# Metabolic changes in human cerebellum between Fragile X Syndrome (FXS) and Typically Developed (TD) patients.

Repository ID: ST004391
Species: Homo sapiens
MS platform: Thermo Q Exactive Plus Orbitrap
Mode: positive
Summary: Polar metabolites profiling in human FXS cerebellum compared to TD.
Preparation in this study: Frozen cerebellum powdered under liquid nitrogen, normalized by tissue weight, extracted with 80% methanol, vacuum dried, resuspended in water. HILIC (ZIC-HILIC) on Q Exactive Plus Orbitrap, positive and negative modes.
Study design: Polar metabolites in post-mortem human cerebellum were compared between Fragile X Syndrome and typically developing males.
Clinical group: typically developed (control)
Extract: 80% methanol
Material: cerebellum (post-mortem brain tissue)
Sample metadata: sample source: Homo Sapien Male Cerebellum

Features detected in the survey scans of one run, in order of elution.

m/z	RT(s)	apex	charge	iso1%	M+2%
258.108	348	2.5e5	-	-	-
126.066	348	1.8e5	-	-	-
146.060	348	1.2e5	-	-	-
445.164	348	9.1e4	-	-	-
243.053	348	7.8e4	-	-	-
231.097	348	7.1e4	-	-	-
193.968	348	6.9e4	-	-	-
249.000	348	5.8e4	-	-	-
228.269	348	4.1e4	-	-	-
208.133	348	3.8e4	-	-	-
206.095	348	3.7e4	-	-	-
168.150	348	3.1e4	-	-	-
759.221	348	3.1e4	-	-	-
149.060	348	3.0e4	-	-	-
115.095	348	2.9e4	-	-	-
182.009	348	2.7e4	-	-	-
180.159	348	2.7e4	-	-	-
286.212	348	2.2e4	-	-	-
118.066	349	8.5e4	-	-	-
249.061	349	7.1e4	-	-	-
186.197	349	5.5e4	-	-	-
232.129	349	5.1e4	-	-	-
145.170	349	4.9e4	-	-	-
117.139	349	4.7e4	-	-	-
302.043	349	4.2e4	-	-	-
180.067	349	4.1e4	-	-	-
112.076	349	4.0e4	-	-	-
170.060	349	3.1e4	-	-	-
136.112	349	2.7e4	-	-	-
142.098	349	2.7e4	-	-	-
111.094	349	2.6e4	-	-	-
127.123	349	2.5e4	-	-	-
192.138	349	2.5e4	-	-	-
126.128	349	2.3e4	-	-	-
335.165	349	2.2e4	-	-	-
188.129	351	9.6e4	-	-	-
134.081	351	5.5e4	-	-	-
129.066	351	5.0e4	-	-	-
194.102	351	4.3e4	-	-	-
709.516	351	3.7e4	-	-	-
211.069	351	3.4e4	-	-	-
533.442	351	2.5e4	-	-	-
273.090	352	1.0e5	-	-	-
234.145	352	8.3e4	-	-	-
531.407	352	3.9e4	-	-	-
159.986	352	3.7e4	-	-	-
175.108	352	3.5e4	-	-	-
172.060	354	1.1e5	-	-	-
105.045	354	3.6e4	-	-	-
106.053	354	2.8e4	-	-	-
238.012	354	2.2e4	-	-	-
242.175	354	2.1e4	-	-	-
158.027	355	7.0e4	-	-	-
192.087	355	5.4e4	-	-	-
219.174	355	3.3e4	-	-	-
392.287	355	2.6e4	-	-	-
136.087	357	2.6e4	-	-	-
190.050	357	2.5e4	-	-	-
222.111	357	2.4e4	-	-	-
380.337	357	1.9e4	-	-	-
100.051	358	3.9e4	-	-	-
184.060	358	3.5e4	-	-	-
125.000	358	3.0e4	-	-	-
117.066	358	2.7e4	-	-	-
171.185	358	2.4e4	-	-	-
100.040	358	1.9e4	-	-	-
139.050	360	2.2e5	-	-	-
161.092	360	1.3e5	-	-	-
122.077	360	3.8e4	-	-	-
75.027	360	3.5e4	-	-	-
162.983	360	2.9e4	-	-	-
220.012	360	2.8e4	-	-	-
174.112	360	2.4e4	-	-	-
87.045	360	2.2e4	-	-	-
144.065	361	6.6e4	-	-	-
234.086	361	4.2e4	-	-	-
246.108	361	3.7e4	-	-	-
153.091	361	2.4e4	-	-	-
250.140	361	2.1e4	-	-	-
119.016	363	1.2e5	-	-	-
178.086	363	6.4e4	-	-	-
170.970	363	3.4e4	-	-	-
114.055	363	2.9e4	-	-	-
217.154	363	2.8e4	-	-	-
184.133	363	1.8e4	-	-	-
267.155	364	2.5e5	1	13	-
126.055	364	5.7e4	-	-	-
134.118	364	3.2e4	-	-	-
156.158	364	1.9e4	-	-	-
144.066	366	8.1e4	-	-	-
150.077	366	5.5e4	-	-	-
244.092	366	3.6e4	-	-	-
234.185	366	2.6e4	-	-	-
257.113	367	1.4e5	-	-	-
168.066	367	5.4e4	-	-	-
162.112	367	4.8e4	-	-	-
237.164	367	4.0e4	-	-	-
112.051	367	3.9e4	-	-	-
171.142	367	2.8e4	-	-	-
211.169	367	2.2e4	-	-	-
307.165	368	6.2e4	-	-	-
168.102	368	2.2e4	-	-	-
182.118	368	2.2e4	-	-	-
300.906	368	2.2e4	-	-	-
98.060	368	1.9e4	-	-	-
160.060	370	8.7e4	-	-	-
205.118	370	6.0e4	-	-	-
212.165	370	2.6e4	-	-	-
154.913	370	2.3e4	-	-	-
290.269	370	2.2e4	-	-	-
184.889	370	1.9e4	-	-	-
213.148	370	1.7e4	-	-	-
128.954	371	1.1e5	-	-	-
144.927	371	7.9e4	-	-	-
222.962	371	3.3e4	-	-	-
136.112	371	2.7e4	-	-	-
202.144	371	2.4e4	-	-	-
272.258	371	2.1e4	-	-	-
191.103	373	1.1e5	-	-	-
284.160	373	4.6e4	-	-	-
212.081	373	4.1e4	-	-	-
120.066	373	3.9e4	-	-	-
125.038	373	3.1e4	-	-	-
201.976	373	3.1e4	-	-	-
256.916	373	3.0e4	-	-	-
308.007	373	2.7e4	-	-	-
137.025	373	2.5e4	-	-	-
124.041	373	2.2e4	-	-	-
183.102	373	2.2e4	-	-	-
131.997	373	2.2e4	-	-	-
132.089	373	2.1e4	-	-	-
126.128	373	1.9e4	-	-	-
116.962	374	5.8e4	-	-	-
146.027	374	5.6e4	-	-	-
115.954	374	5.0e4	-	-	-
295.129	374	2.9e4	-	-	-
167.107	374	2.8e4	-	-	-
424.363	374	2.8e4	-	-	-
150.007	374	2.7e4	-	-	-
228.269	374	2.5e4	-	-	-
112.100	374	2.2e4	-	-	-
87.045	374	1.7e4	-	-	-
119.086	376	1.4e5	-	-	-
261.144	376	5.1e4	-	-	-
226.180	376	2.8e4	-	-	-
759.221	376	2.7e4	-	-	-
252.144	376	2.6e4	-	-	-
150.113	376	2.5e4	-	-	-
107.050	376	2.3e4	-	-	-
195.052	377	3.6e4	-	-	-
190.013	377	3.4e4	-	-	-
159.989	377	2.9e4	-	-	-
196.044	377	2.4e4	-	-	-
148.097	379	1.2e5	-	-	-
174.039	379	3.6e4	-	-	-
288.228	379	3.6e4	-	-	-
294.206	379	1.9e4	-	-	-
227.114	380	6.0e4	-	-	-
171.138	380	4.5e4	-	-	-
246.145	380	2.9e4	-	-	-
402.357	380	2.8e4	-	-	-
336.311	380	2.7e4	-	-	-
170.129	380	2.2e4	-	-	-
134.081	382	3.9e4	-	-	-
231.111	382	3.0e4	-	-	-
280.150	382	2.6e4	-	-	-
132.150	382	2.5e4	-	-	-
143.118	382	2.3e4	-	-	-
212.105	383	8.4e4	-	-	-
153.041	383	6.0e4	-	-	-
197.005	383	5.5e4	-	-	-
198.099	383	5.5e4	-	-	-
212.978	383	4.0e4	-	-	-
156.102	383	3.4e4	-	-	-
215.139	383	3.2e4	-	-	-
136.087	383	2.9e4	-	-	-
78.956	383	2.9e4	-	-	-
186.222	383	2.8e4	-	-	-
198.124	383	2.7e4	-	-	-
300.195	383	2.6e4	-	-	-
89.073	383	2.5e4	-	-	-
398.195	383	2.4e4	-	-	-
348.021	383	2.3e4	-	-	-
175.023	385	1.8e5	-	-	-
118.082	385	9.6e4	-	-	-
631.123	385	8.1e4	-	-	-
273.048	385	5.6e4	-	-	-
118.080	385	4.1e4	-	-	-
193.122	385	3.3e4	-	-	-
192.138	385	3.0e4	-	-	-
178.107	385	2.9e4	-	-	-
107.967	385	2.9e4	-	-	-
214.180	385	2.7e4	-	-	-
118.099	385	2.5e4	-	-	-
181.122	385	2.3e4	-	-	-
130.086	386	2.1e5	-	-	-
160.108	386	1.2e5	-	-	-
190.997	386	9.6e4	-	-	-
171.033	386	7.2e4	-	-	-
166.072	386	5.3e4	-	-	-
156.007	386	3.7e4	-	-	-
258.170	386	2.3e4	-	-	-
202.043	386	2.3e4	-	-	-
533.442	386	2.3e4	-	-	-
186.160	386	2.2e4	-	-	-
170.092	387	2.4e5	-	-	-
256.059	387	2.3e5	-	-	-
288.203	387	1.5e5	-	-	-
291.085	387	1.4e5	-	-	-
313.067	387	1.1e5	-	-	-
212.085	387	1.0e5	-	-	-
162.050	387	8.8e4	-	-	-
258.054	387	8.8e4	-	-	-
314.171	387	6.3e4	-	-	-
257.074	387	5.9e4	-	-	-
238.074	387	4.8e4	-	-	-
257.057	387	4.7e4	-	-	-
175.071	387	4.7e4	-	-	-
122.077	387	4.4e4	-	-	-
265.104	387	3.9e4	-	-	-
315.062	387	3.8e4	-	-	-
217.154	387	3.5e4	-	-	-
114.980	387	3.5e4	-	-	-
175.002	387	3.4e4	-	-	-
221.074	387	3.0e4	-	-	-
160.116	387	2.8e4	-	-	-
260.053	389	1.2e5	-	-	-
212.087	389	9.7e4	-	-	-
74.099	389	6.6e4	-	-	-
193.095	389	6.0e4	-	-	-
216.123	389	4.5e4	-	-	-
212.081	389	4.3e4	-	-	-
293.080	389	4.1e4	-	-	-
241.180	389	3.9e4	-	-	-
134.081	389	3.7e4	-	-	-
304.175	389	3.4e4	-	-	-
160.133	389	3.3e4	-	-	-
123.078	389	3.0e4	-	-	-
245.083	389	2.8e4	-	-	-
488.394	389	2.7e4	-	-	-
87.056	389	2.3e4	-	-	-
107.061	389	2.1e4	-	-	-
123.081	389	1.8e4	-	-	-
118.082	390	1.3e5	-	-	-
221.113	390	5.4e4	-	-	-
171.100	390	3.5e4	-	-	-
158.045	390	2.6e4	-	-	-
257.124	392	5.4e4	-	-	-
155.011	392	4.9e4	-	-	-
133.097	392	4.7e4	-	-	-
255.025	392	3.9e4	-	-	-
198.974	392	2.7e4	-	-	-
133.076	393	2.1e5	-	-	-
147.047	393	6.0e4	-	-	-
164.074	393	4.7e4	-	-	-
88.079	393	4.2e4	-	-	-
285.200	393	3.4e4	-	-	-
246.108	393	2.9e4	-	-	-
140.107	393	2.7e4	-	-	-
160.181	393	2.3e4	-	-	-
796.539	393	2.0e4	-	-	-
270.145	395	1.3e5	-	-	-
103.087	395	3.5e4	-	-	-
125.038	395	3.5e4	-	-	-
205.101	395	2.9e4	-	-	-
264.085	395	2.5e4	-	-	-
284.099	396	1.4e5	-	-	-
128.954	396	7.0e4	-	-	-
319.113	396	2.9e4	-	-	-
187.071	396	2.8e4	-	-	-
242.175	396	2.7e4	-	-	-
753.518	396	2.1e4	-	-	-
198.185	396	2.0e4	-	-	-
176.092	398	4.9e4	-	-	-
786.163	398	3.9e4	-	-	-
200.201	398	3.3e4	-	-	-
111.044	398	3.2e4	-	-	-
278.248	398	2.7e4	-	-	-
364.171	399	3.0e4	-	-	-
160.901	399	2.9e4	-	-	-
180.102	399	2.8e4	-	-	-
322.055	401	7.5e4	-	-	-
269.211	401	6.7e4	-	-	-
163.075	401	4.4e4	-	-	-
225.196	401	4.4e4	-	-	-
202.107	401	4.4e4	-	-	-
96.064	401	3.3e4	-	-	-
219.080	401	3.1e4	-	-	-
97.040	401	3.0e4	-	-	-
212.127	401	2.5e4	-	-	-
116.084	402	2.3e5	-	-	-
98.985	402	3.3e4	-	-	-
164.092	402	3.0e4	-	-	-
206.083	402	2.9e4	-	-	-
260.197	403	9.0e4	-	-	-
255.041	403	4.8e4	-	-	-
150.091	403	4.4e4	-	-	-
253.009	403	4.1e4	-	-	-
290.269	403	2.4e4	-	-	-
138.053	405	1.6e5	-	-	-
160.034	405	1.6e5	-	-	-
254.043	405	1.4e5	-	-	-
154.026	405	1.1e5	-	-	-
176.128	405	9.3e4	-	-	-
287.053	405	7.6e4	-	-	-
309.035	405	7.6e4	-	-	-
112.018	405	5.7e4	-	-	-
215.139	405	5.2e4	-	-	-
205.086	405	4.8e4	-	-	-
256.039	405	4.6e4	-	-	-
97.027	405	3.0e4	-	-	-
229.235	405	2.8e4	-	-	-
169.017	406	2.0e5	-	-	-
231.134	406	1.2e5	-	-	-
147.076	406	5.6e4	-	-	-
397.255	406	4.5e4	-	-	-
198.089	408	1.0e5	-	-	-
445.165	408	1.0e5	-	-	-
98.060	408	7.9e4	-	-	-
375.046	408	7.1e4	-	-	-
193.095	408	5.3e4	-	-	-
353.064	408	5.0e4	-	-	-
172.112	408	3.9e4	-	-	-
109.101	408	3.9e4	-	-	-
155.118	408	3.4e4	-	-	-
87.056	408	2.6e4	-	-	-
116.060	409	1.5e5	-	-	-
111.021	409	1.2e5	-	-	-
116.088	409	9.3e4	-	-	-
84.081	409	8.4e4	-	-	-
124.087	409	6.6e4	-	-	-
461.138	409	6.3e4	-	-	-
281.113	409	6.0e4	-	-	-
233.150	409	5.6e4	-	-	-
186.149	409	4.8e4	-	-	-
126.103	409	4.4e4	-	-	-
200.128	409	4.1e4	-	-	-
420.331	409	3.9e4	-	-	-
79.042	409	3.3e4	-	-	-
759.221	409	3.1e4	-	-	-
241.155	411	2.6e5	1	12	-
226.045	411	1.9e5	-	-	-
211.105	411	1.2e5	-	-	-
227.079	411	6.8e4	-	-	-
358.160	411	5.6e4	-	-	-
209.069	411	5.4e4	-	-	-
83.086	411	5.1e4	-	-	-
255.155	411	5.0e4	-	-	-
143.118	411	4.7e4	-	-	-
300.202	411	4.3e4	-	-	-
226.180	411	3.7e4	-	-	-
402.357	411	2.7e4	-	-	-
206.102	412	2.4e5	-	-	-
91.055	412	2.2e5	-	-	-
247.129	412	2.0e5	-	-	-
95.050	412	1.3e5	-	-	-
172.133	412	1.2e5	-	-	-
118.065	412	1.2e5	-	-	-
261.144	412	7.2e4	-	-	-
290.184	412	6.6e4	-	-	-
242.019	412	6.4e4	-	-	-
341.182	412	6.1e4	-	-	-
121.065	412	5.9e4	-	-	-
126.092	412	4.7e4	-	-	-
235.028	412	4.6e4	-	-	-
146.165	412	4.4e4	-	-	-
228.123	412	3.0e4	-	-	-
167.107	412	2.6e4	-	-	-
320.054	414	1.1e5	-	-	-
279.027	414	9.0e4	-	-	-
322.049	414	5.7e4	-	-	-
216.123	414	4.6e4	-	-	-
114.055	414	4.1e4	-	-	-
240.096	414	3.5e4	-	-	-
156.102	414	3.0e4	-	-	-
145.097	414	2.9e4	-	-	-
709.490	415	4.8e4	-	-	-
156.042	415	4.6e4	-	-	-
186.185	415	3.5e4	-	-	-
170.129	415	3.4e4	-	-	-
162.983	415	3.3e4	-	-	-
155.997	415	3.0e4	-	-	-
561.473	415	2.8e4	-	-	-
199.069	415	2.8e4	-	-	-
212.164	415	2.6e4	-	-	-
188.092	415	2.5e4	-	-	-
277.993	415	2.4e4	-	-	-
219.174	415	2.3e4	-	-	-
134.081	417	2.1e5	-	-	-
224.059	417	1.1e5	-	-	-
319.113	417	1.1e5	-	-	-
290.160	417	8.6e4	-	-	-
166.086	417	8.4e4	-	-	-
158.991	417	3.6e4	-	-	-
430.389	417	3.4e4	-	-	-
153.041	418	7.6e4	-	-	-
88.079	418	5.9e4	-	-	-
122.085	418	3.8e4	-	-	-
153.091	418	3.1e4	-	-	-
202.144	418	2.3e4	-	-	-
